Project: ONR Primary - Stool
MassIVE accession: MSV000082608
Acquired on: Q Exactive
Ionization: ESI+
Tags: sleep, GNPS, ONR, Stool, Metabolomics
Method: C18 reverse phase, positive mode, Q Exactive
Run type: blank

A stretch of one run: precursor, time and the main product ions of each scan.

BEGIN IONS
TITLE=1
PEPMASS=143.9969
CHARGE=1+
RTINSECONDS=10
84.9598 100
97.0075 10
102.9702 15
120.0236 23
122.0192 50
END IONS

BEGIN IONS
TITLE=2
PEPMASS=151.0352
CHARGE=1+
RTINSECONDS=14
74.9278 10
75.9356 25
82.0139 16
86.9930 15
93.9459 18
100.0244 56
105.0033 26
110.0086 19
115.9543 28
118.0350 15
118.9672 30
128.0193 100
133.9646 28
146.0299 15
END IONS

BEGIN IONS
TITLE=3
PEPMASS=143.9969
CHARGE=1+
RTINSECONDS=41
84.9598 100
97.0076 12
102.9703 18
120.0236 31
122.0193 58
END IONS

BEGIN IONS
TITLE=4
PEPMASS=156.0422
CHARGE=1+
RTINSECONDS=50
56.9652 9
72.9374 74
74.0967 12
90.9478 26
113.9637 100
114.9656 8
115.9641 16
130.0628 10
131.9743 38
156.0421 59
END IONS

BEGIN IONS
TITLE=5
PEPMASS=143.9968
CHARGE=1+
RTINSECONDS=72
84.9598 100
97.0077 10
102.9702 14
120.0236 28
122.0192 58
END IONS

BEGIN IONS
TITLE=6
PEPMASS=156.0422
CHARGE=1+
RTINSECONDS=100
56.9653 10
72.9374 79
73.9379 5
74.0967 6
90.9477 28
113.9637 100
114.9653 8
115.9640 10
130.0630 8
131.9742 38
156.0421 51
END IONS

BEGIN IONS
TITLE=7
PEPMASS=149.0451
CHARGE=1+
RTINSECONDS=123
60.0612 35
60.8960 38
91.0545 61
93.0702 66
107.0859 100
108.0447 47
108.0560 42
121.0289 44
121.1014 66
126.0552 43
149.0445 43
END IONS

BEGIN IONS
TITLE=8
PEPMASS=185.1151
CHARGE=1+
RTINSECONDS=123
61.0109 6
79.0212 7
84.9598 100
93.0367 4
102.9703 20
143.9971 16
162.0073 18
163.1148 19
185.1149 57
END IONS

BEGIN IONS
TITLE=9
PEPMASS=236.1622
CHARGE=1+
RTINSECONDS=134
86.0863 6
110.9704 8
177.1280 9
236.1615 100
END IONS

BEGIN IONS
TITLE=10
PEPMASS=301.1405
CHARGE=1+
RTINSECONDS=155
86.0258 4
226.8942 5
236.8782 20
254.8895 17
283.2811 8
301.1406 100
END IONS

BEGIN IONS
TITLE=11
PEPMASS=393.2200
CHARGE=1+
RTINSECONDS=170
53.0824 4
97.0809 5
307.1363 11
309.1501 26
311.1668 11
327.1634 9
329.1775 100
347.1897 40
END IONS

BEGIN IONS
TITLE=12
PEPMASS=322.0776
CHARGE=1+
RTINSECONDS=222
281.0516 14
283.0302 9
299.0613 100
300.0616 12
END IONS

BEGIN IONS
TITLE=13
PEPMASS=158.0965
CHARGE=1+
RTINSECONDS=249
52.0286 5
102.0910 7
117.9600 12
131.9393 7
158.0963 100
END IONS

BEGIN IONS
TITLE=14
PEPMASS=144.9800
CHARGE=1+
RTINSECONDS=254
62.9295 22
103.9555 10
121.9662 100
END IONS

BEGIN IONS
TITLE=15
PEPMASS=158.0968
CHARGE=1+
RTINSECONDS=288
76.9332 7
102.0915 10
117.9597 9
141.8513 6
151.8988 5
158.0964 100
END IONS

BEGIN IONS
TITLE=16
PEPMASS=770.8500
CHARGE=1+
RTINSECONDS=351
90.9766 48
158.9641 58
226.9516 100
362.9248 15
END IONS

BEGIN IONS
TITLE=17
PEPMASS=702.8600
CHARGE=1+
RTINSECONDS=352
90.9766 48
158.9641 54
226.9516 100
362.9262 11
END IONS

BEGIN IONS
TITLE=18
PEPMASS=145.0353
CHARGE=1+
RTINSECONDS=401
84.9598 16
97.0077 9
121.9662 17
122.0193 100
END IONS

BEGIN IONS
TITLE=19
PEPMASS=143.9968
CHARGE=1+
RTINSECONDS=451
84.9598 100
97.0077 11
102.9702 13
120.0236 26
122.0192 55
END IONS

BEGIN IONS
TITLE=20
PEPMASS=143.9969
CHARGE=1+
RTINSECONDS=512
84.9598 100
97.0076 12
102.9703 14
120.0236 32
120.9808 4
122.0193 55
END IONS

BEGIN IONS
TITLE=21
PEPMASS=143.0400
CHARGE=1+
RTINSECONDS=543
78.9973 6
84.9599 100
97.0077 21
102.0131 8
102.9702 16
120.0237 90
END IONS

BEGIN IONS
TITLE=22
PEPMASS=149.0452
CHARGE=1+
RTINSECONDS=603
107.9503 61
108.0442 48
121.1013 100
130.0286 66
130.9669 53
149.0446 68
END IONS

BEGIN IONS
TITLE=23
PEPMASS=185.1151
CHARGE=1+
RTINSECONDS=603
61.0109 5
79.0213 7
84.9599 100
93.0365 8
102.9702 15
120.9650 5
125.9860 4
143.9971 12
162.0069 8
163.1149 16
185.1152 49
END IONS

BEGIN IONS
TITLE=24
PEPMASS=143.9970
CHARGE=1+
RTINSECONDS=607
60.9582 7
62.9295 17
70.0131 11
79.0181 37
84.9599 38
88.0233 18
97.0075 10
102.9705 4
103.9557 9
120.0237 20
121.9662 100
122.0193 83
END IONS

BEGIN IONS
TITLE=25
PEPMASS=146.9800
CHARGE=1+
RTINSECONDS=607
64.9277 20
105.9541 6
123.9645 100
124.0150 30
END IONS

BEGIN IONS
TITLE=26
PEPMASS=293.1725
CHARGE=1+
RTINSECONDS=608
83.9868 7
168.1019 11
229.0755 9
275.1604 10
293.1725 100
END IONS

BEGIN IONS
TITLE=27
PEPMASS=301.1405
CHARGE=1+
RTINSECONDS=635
203.1461 5
226.8953 10
236.8782 18
254.8889 18
283.2825 6
301.1408 100
END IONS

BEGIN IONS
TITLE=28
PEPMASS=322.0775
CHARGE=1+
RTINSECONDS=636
74.8756 7
79.9406 6
87.8878 7
87.9567 6
100.0313 7
136.8320 7
276.8520 17
281.0507 11
283.0321 12
299.0622 100
END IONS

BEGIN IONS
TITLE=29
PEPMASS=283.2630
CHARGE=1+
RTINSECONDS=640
55.0547 10
57.0704 11
69.0702 56
71.0496 10
71.0859 11
81.0701 45
83.0857 50
85.0649 10
95.0857 57
97.1013 30
109.1015 35
123.1168 10
231.9005 10
283.2607 100
END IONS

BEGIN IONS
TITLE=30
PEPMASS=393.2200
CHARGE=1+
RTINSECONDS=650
276.2239 6
307.1356 25
309.1514 24
311.1669 11
323.0373 6
327.1613 12
329.1768 100
347.1891 28
END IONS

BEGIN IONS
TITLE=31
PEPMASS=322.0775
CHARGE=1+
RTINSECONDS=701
281.0507 12
283.0316 15
299.0612 100
300.0619 11
END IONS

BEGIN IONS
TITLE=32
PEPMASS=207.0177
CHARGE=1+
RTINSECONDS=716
115.9641 100
116.9719 7
133.9746 25
184.0015 11
END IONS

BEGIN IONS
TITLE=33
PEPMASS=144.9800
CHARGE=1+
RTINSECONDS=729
62.9295 24
103.9556 10
121.9661 100
END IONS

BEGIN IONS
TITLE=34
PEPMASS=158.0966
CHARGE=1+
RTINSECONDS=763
57.0702 4
102.0914 8
117.9593 22
158.0964 100
END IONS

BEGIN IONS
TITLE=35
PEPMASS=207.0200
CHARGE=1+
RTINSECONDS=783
115.9641 100
133.9747 31
165.9910 10
184.0023 11
END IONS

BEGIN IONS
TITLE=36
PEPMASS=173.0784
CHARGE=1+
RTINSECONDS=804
71.0159 5
90.9767 7
173.0782 100
END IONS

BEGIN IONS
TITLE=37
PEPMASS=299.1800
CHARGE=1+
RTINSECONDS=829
98.0820 10
244.0652 10
254.9220 11
282.2811 12
299.1814 100
END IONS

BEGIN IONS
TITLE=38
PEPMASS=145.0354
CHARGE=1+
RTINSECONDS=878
62.9295 5
84.9598 12
97.0077 8
121.9662 18
122.0193 100
END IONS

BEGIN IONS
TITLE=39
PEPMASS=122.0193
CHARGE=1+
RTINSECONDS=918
56.9655 1
60.9869 3
78.9973 6
79.0176 1
84.9598 16
95.0492 1
97.0077 22
99.0033 4
100.0243 3
102.9702 2
104.0086 2
116.9662 1
122.0193 100
END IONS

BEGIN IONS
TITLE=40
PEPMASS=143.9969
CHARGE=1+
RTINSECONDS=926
84.9598 100
97.0077 12
102.9703 14
120.0236 36
122.0193 61
END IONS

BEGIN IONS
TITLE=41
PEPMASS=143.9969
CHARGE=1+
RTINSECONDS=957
84.9598 100
97.0077 12
102.9703 15
120.0236 26
120.9807 4
122.0193 60
END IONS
